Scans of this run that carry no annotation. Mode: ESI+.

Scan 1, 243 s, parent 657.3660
M/Z       height
657.3661  999
133.0862  14

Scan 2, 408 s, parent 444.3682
M/Z       height
307.2625  999
444.3671  386
99.0437   179
308.2677  175
109.1003  160
245.2225  157
263.2356  145
133.1019  142
121.1005  102
161.1333  98

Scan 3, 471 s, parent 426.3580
M/Z       height
307.2621  999
308.2670  260
426.3574  185
109.0995  115
95.0865   92
137.1309  74
309.2667  62
107.0854  49
133.0984  44
119.0877  42

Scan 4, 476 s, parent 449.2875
M/Z       height
449.2869  999
419.1756  100
365.1406  56
401.1634  52
402.1749  47

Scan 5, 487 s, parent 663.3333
M/Z       height
663.3322  999
543.3920  71
661.3972  63
661.4587  62

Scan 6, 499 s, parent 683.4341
M/Z       height
683.4319  999
385.1819  41

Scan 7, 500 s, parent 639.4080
M/Z       height
639.4057  999
637.3177  133

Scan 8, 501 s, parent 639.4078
M/Z       height
639.4063  999

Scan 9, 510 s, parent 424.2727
M/Z       height
324.3262  999
309.2807  161
385.1769  124
424.2749  100
386.1834  63
325.3295  44

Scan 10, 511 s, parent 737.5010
M/Z       height
737.4999  999
133.0878  29

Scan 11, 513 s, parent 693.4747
M/Z       height
693.4743  999
693.9648  10

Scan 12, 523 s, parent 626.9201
M/Z       height
133.0853  999
333.1842  718
166.0885  700
177.1117  614
188.0995  502
144.0759  338
377.2153  258
210.1143  211

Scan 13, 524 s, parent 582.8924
M/Z       height
133.0859  999
177.1103  951
144.0754  921
166.0879  712
377.2141  701
333.1864  630
221.1344  434
188.1025  406
419.2141  335
289.1618  292

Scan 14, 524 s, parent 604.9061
M/Z       height
133.0849  999
177.1130  851
333.1819  659
166.0889  632
144.0775  525
377.2125  499
289.1650  300
221.1354  263
188.1010  244

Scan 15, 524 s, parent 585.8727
M/Z       height
585.8718  999
133.0859  63
177.1106  55
333.1877  54
144.0769  47
166.0906  30
221.1402  26
375.2006  18
289.1632  16
309.1857  16

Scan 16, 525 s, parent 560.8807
M/Z       height
177.1120  999
133.0853  811
333.1879  699
377.2139  634
144.0773  522
166.0895  403
289.1618  357
221.1393  349
375.2023  293
378.2159  259

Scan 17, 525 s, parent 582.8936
M/Z       height
144.0779  999
133.0862  868
333.1879  768
177.1111  678
166.0906  561
289.1590  360
377.2130  343
188.1017  336
221.1374  278
271.2593  271

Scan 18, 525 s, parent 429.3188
M/Z       height
311.2950  999
429.3177  227
312.2975  179

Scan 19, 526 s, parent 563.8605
M/Z       height
563.8597  999
561.3933  68
133.0854  59
144.0763  50
177.1131  44
289.1596  39
166.0874  37
333.1875  32
221.1366  28
377.2151  24

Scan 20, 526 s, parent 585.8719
M/Z       height
585.8710  999
333.1886  81
144.0768  67
133.0860  64
177.1118  57
541.3406  51
221.1369  47
166.0859  42
583.3968  40

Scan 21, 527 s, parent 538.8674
M/Z       height
133.0863  999
177.1107  649
144.0767  585
166.0890  473
333.1886  346
289.1612  269
377.2136  216
221.1383  198
375.2008  197
188.1019  192

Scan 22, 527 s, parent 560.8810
M/Z       height
133.0863  999
177.1131  864
166.0891  762
144.0766  736
333.1885  467
289.1638  373
378.2153  347
188.1022  320
183.2092  309
377.2141  245

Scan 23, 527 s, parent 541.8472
M/Z       height
541.8465  999
133.0857  82
177.1117  54
144.0769  53
333.1884  28
538.8348  24
375.1957  22
289.1586  18
435.2168  18
290.1605  17

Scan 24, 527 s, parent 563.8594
M/Z       height
563.8597  999
561.3970  116
177.1118  107
144.0751  79
133.0851  54
419.2234  44
166.0925  38
561.8546  37
377.2163  34

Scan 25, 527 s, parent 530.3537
M/Z       height
177.1119  999
377.2139  949
133.0846  807
333.1893  634
289.1581  531
144.0776  511
399.2765  497
457.3134  452
419.2230  388
178.1144  358

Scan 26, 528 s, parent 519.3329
M/Z       height
519.3320  999
133.0862  50
177.1132  36
516.8212  35
289.1587  33
144.0768  33
516.3249  32
333.1871  28
377.2155  27
166.0899  26

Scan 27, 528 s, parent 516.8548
M/Z       height
177.1130  999
133.0862  906
144.0766  564
166.0894  436
333.1887  417
377.2117  340
289.1595  297
188.1024  270
221.1389  227
375.2039  140

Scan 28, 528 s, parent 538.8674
M/Z       height
177.1131  999
133.0863  889
333.1861  590
289.1657  570
144.0771  472
188.1030  365
166.0896  315
378.2166  286
377.2137  235
419.2256  216

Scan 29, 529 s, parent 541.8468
M/Z       height
541.8459  999
215.1248  100
144.0766  74
333.1870  72
177.1109  71
283.2626  58
133.0863  50
166.0914  45
497.8179  37
539.8749  35

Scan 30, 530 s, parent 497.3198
M/Z       height
497.3195  999
144.0757  37
177.1136  36
494.8140  34
133.0868  32
333.1886  30
377.2152  23
289.1609  16
421.2461  15
166.0885  15

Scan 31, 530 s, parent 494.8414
M/Z       height
177.1116  999
133.0860  877
144.0762  610
333.1871  548
166.0893  449
377.2147  395
289.1616  369
419.2233  276
481.2610  259
221.1380  251

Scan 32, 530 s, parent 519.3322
M/Z       height
519.3322  999
144.0751  67
177.1119  65
133.0862  51
333.1852  48
166.0900  37
289.1627  35
419.2209  35
517.3683  35
516.8194  33

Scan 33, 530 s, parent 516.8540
M/Z       height
177.1110  999
133.0870  929
333.1896  707
377.2180  599
144.0739  577
221.1368  345
175.0934  274
430.3860  268
311.2900  255
134.0883  242

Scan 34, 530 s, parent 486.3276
M/Z       height
333.1901  999
133.0849  736
144.0762  482
177.1113  471
377.2099  454
289.1639  318
481.2628  310
102.0663  306
419.2178  300
311.2921  267

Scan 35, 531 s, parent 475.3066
M/Z       height
475.3061  999
133.0865  61
472.2974  47
177.1111  45
144.0759  44
333.1867  37
473.3432  33
472.7953  30
289.1608  28
377.2163  24

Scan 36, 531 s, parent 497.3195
M/Z       height
497.3185  999
333.1866  45
177.1125  42
166.0884  37
133.0862  32
494.3145  27
494.8144  23
144.0761  22
221.1387  21
377.2124  21

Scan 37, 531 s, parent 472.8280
M/Z       height
133.0852  999
177.1115  593
333.1863  556
144.0773  514
377.2149  403
463.2464  327
166.0890  279
375.1987  242
457.3135  205
289.1614  204

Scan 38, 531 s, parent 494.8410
M/Z       height
144.0770  999
133.0863  953
177.1120  869
377.2126  588
289.1626  466
333.1875  396
419.2250  361
166.0890  304
481.2563  281
420.2298  266

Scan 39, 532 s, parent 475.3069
M/Z       height
475.3072  999
133.0862  70
144.0762  66
177.1127  54
333.1871  52
472.2957  49
289.1619  49
473.3423  47
166.0916  45
472.7993  33

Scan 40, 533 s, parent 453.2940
M/Z       height
453.2937  999
177.1112  91
133.0854  81
450.7849  63
144.0757  42
437.2338  39
333.1856  36
450.2830  33
166.0901  28
377.2174  25

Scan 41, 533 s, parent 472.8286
M/Z       height
133.0851  999
177.1120  533
377.2136  521
333.1874  424
144.0776  311
166.0914  307
287.1456  247
289.1643  247
207.0590  230
450.2787  223

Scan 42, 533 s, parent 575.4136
M/Z       height
575.4128  999

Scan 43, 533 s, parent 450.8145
M/Z       height
177.1131  999
133.0855  777
333.1901  770
144.0766  700
289.1588  628
377.2111  520
375.1962  505
419.2282  432
428.2714  424
429.2814  356

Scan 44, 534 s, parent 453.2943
M/Z       height
453.2932  999
450.7877  92
450.2813  87
133.0847  56
333.1846  46
437.2366  42
377.2083  39
177.1115  34
451.2867  33
429.2818  31

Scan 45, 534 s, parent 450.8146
M/Z       height
144.0739  999
177.1101  631
233.0732  507
133.0880  489
333.1898  457
369.2912  444
437.2347  431
377.2154  391
375.2011  378
428.7811  367

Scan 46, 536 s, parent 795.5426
M/Z       height
795.5416  999

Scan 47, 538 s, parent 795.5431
M/Z       height
795.5428  999
133.0852  29

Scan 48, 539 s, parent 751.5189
M/Z       height
751.5186  999
384.7499  6
748.5671  5

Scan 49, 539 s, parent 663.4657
M/Z       height
663.4659  999

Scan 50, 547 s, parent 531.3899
M/Z       height
531.3909  999

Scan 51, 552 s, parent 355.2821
M/Z       height
355.2816  999
298.3451  31
189.0170  21

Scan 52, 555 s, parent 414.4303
M/Z       height
414.4294  999
311.2918  286
312.2974  122
298.3509  92
412.3792  54
389.2555  47
299.3497  40
257.1793  36
355.2802  31

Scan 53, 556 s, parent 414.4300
M/Z       height
414.4280  999
311.2929  412
312.2979  180
412.3739  103
298.3455  96
299.3481  47

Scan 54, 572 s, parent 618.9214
M/Z       height
133.0871  999
177.1115  612
166.0882  584
333.1866  518
144.0773  504
617.4091  500
334.1956  479
221.1401  363
377.2138  316
289.1563  296

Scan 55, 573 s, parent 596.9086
M/Z       height
177.1128  999
133.0851  898
377.2141  730
333.1870  612
166.0886  548
144.0775  504
221.1401  286
569.3017  240
299.2988  237
134.0889  229

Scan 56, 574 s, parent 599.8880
M/Z       height
599.8882  999
144.0738  111
133.0872  104
166.0896  78
333.1865  55
177.1084  44
311.2870  41
421.2407  38

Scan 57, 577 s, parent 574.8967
M/Z       height
144.0748  999
133.0868  849
177.1127  787
166.0915  687
289.1618  456
573.3840  417
333.1808  381
377.2077  356
188.1004  342

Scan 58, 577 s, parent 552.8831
M/Z       height
133.0855  999
177.1115  874
377.2158  574
144.0752  521
333.1886  469
166.0881  354
188.1045  346
210.1141  278
102.0637  235
265.1629  230

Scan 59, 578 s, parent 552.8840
M/Z       height
177.1124  999
133.0847  776
144.0769  681
333.1909  675
377.2141  647
221.1421  434
166.0880  319
375.2036  316
210.1156  302
265.1612  251

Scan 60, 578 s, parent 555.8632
M/Z       height
555.8624  999
177.1115  110
133.0872  108
144.0752  77

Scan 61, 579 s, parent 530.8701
M/Z       height
133.0869  999
177.1126  720
166.0900  580
333.1885  472
144.0771  348
377.2134  314
378.2145  279
188.1026  273
221.1373  269
155.1023  252

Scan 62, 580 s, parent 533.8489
M/Z       height
533.8485  999
133.0874  97
531.3915  88
377.2163  63
289.1701  43
177.1105  41
188.1088  40
166.0939  38
481.2587  34

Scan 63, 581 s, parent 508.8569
M/Z       height
144.0762  999
133.0861  812
177.1115  470
377.2124  434
221.1386  347
289.1623  328
333.1875  310
188.1016  245
421.2379  233
481.2693  214

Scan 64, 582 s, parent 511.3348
M/Z       height
511.3336  999
377.2153  61
333.1907  54
144.0782  53
177.1123  48
133.0842  45
188.0993  40
166.0911  37
221.1343  33
481.2581  33

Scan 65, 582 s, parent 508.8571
M/Z       height
177.1130  999
133.0854  842
144.0751  368
178.1158  288
166.0886  214
377.2163  211
199.0915  207
371.2465  206

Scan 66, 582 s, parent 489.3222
M/Z       height
489.3224  999
133.0837  82
144.0768  71
221.1454  52
487.3603  40
177.1110  37
486.8108  37
333.1900  34
377.2160  31
486.3129  29

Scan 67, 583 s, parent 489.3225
M/Z       height
489.3199  999
133.0866  81
144.0773  74
377.2153  53
177.1126  51
166.0883  48
487.3620  40
289.1616  38
333.1870  36
375.2009  35

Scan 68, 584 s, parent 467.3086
M/Z       height
467.3090  999
133.0870  66
464.7997  51
464.3020  47
177.1127  44
166.0906  37
333.1871  37

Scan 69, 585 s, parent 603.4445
M/Z       height
603.4446  999

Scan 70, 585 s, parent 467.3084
M/Z       height
467.3083  999
133.0847  58
437.2308  57
177.1113  43
463.2559  41
393.1979  40
464.2988  37
331.1870  34
464.8062  31
377.2086  29

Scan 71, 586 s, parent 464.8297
M/Z       height
177.1116  999
144.0762  920
421.2376  799
333.1895  637
375.1977  627
377.2205  627
133.0864  539

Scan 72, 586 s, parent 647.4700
M/Z       height
647.4694  999

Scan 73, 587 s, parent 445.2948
M/Z       height
445.2910  999
311.2871  192
443.3202  175

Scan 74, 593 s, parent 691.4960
M/Z       height
691.4968  999
691.4025  20

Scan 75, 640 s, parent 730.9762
M/Z       height
730.9770  999
144.0770  247
166.0891  190
133.0872  136
177.1101  68
333.1935  67
419.2218  58

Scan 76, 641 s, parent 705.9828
M/Z       height
177.1105  999
144.0773  751
133.0853  722
166.0894  438
221.1416  438
341.3333  372
254.1377  306
232.1258  289

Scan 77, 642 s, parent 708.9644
M/Z       height
708.9636  999
144.0763  134
177.1093  97
166.0917  82
133.0871  62
221.1387  52
377.2034  46
210.1141  41

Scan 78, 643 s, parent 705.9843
M/Z       height
133.0868  999
177.1113  721
144.0762  705
221.1335  579
232.1263  544
377.2143  528
178.1135  522
333.1863  495
166.0871  434
421.2402  431

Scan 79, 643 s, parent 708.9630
M/Z       height
708.9646  999
133.0849  118
177.1180  96
144.0779  83
289.1631  78
188.1010  65
421.2375  52

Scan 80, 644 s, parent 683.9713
M/Z       height
133.0860  999
166.0896  984
144.0768  896
177.1124  668
333.1892  544
221.1392  405
421.2416  360
377.2117  312
188.1021  289
155.0957  268

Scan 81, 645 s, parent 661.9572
M/Z       height
133.0861  999
144.0757  761
177.1125  759
166.0877  703
188.1018  601
210.1135  412
485.3463  396
333.1921  326
221.1415  319
463.2493  317

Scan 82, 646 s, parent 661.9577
M/Z       height
133.0858  999
166.0894  747
177.1110  623
377.2114  619
188.1039  528
144.0753  349
333.1938  314
659.4740  293
221.1386  289
469.3474  268

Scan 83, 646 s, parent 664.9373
M/Z       height
664.9368  999
133.0860  71
144.0760  71
177.1098  55
166.0866  44
421.2364  43
657.3684  38
221.1383  37

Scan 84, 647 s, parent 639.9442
M/Z       height
133.0857  999
177.1118  607
144.0765  430
221.1368  425
166.0893  351
377.2154  345
178.1160  276
265.1680  261
421.2332  254
471.3303  233

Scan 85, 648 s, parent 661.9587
M/Z       height
177.1135  999
133.0871  827
144.0769  822
166.0857  666
377.2164  380
333.1819  307
515.3523  293

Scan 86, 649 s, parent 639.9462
M/Z       height
177.1106  999
133.0868  971
144.0780  863
421.2407  783
166.0884  557
377.2152  529
111.1197  421
221.1397  407
210.1127  369

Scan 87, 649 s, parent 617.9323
M/Z       height
615.4442  999
133.0888  735
177.1124  454
166.0918  396
421.2372  396
221.1383  322
210.1120  270
188.0996  260

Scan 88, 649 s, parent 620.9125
M/Z       height
620.9120  999
144.0744  117
133.0887  58
177.1117  55
333.1822  53
421.2410  52
613.3359  50
377.2128  47
188.1095  42

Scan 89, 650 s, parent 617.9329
M/Z       height
615.4419  999
133.0865  953
177.1145  709
166.0900  642
221.1387  621
144.0770  568
377.2128  494
333.1862  334
188.1026  320
569.3120  301

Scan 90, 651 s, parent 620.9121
M/Z       height
620.9130  999
144.0760  112
177.1144  100
166.0878  59
333.1949  51

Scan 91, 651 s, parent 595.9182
M/Z       height
133.0861  999
177.1134  579
166.0889  513
421.2448  481
221.1374  393
265.1662  369
333.1913  367
377.2208  356
188.1053  321
144.0759  319

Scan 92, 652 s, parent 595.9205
M/Z       height
133.0861  999
177.1111  740
144.0758  478
333.1904  373
188.1029  300
166.0895  254
419.2212  251
89.0587   220
457.3000  191
483.3578  191

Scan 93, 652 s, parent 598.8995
M/Z       height
598.8995  999
177.1125  74
419.2117  65
333.1906  63

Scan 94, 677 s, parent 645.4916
M/Z       height
645.4902  999

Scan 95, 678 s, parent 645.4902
M/Z       height
645.4904  999
643.4705  54

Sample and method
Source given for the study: Homo sapiens
Instrument: maXis
Preparation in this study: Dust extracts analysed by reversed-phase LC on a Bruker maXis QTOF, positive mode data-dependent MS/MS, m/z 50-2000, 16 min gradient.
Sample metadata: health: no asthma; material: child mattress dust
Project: Mattress Dust
MassIVE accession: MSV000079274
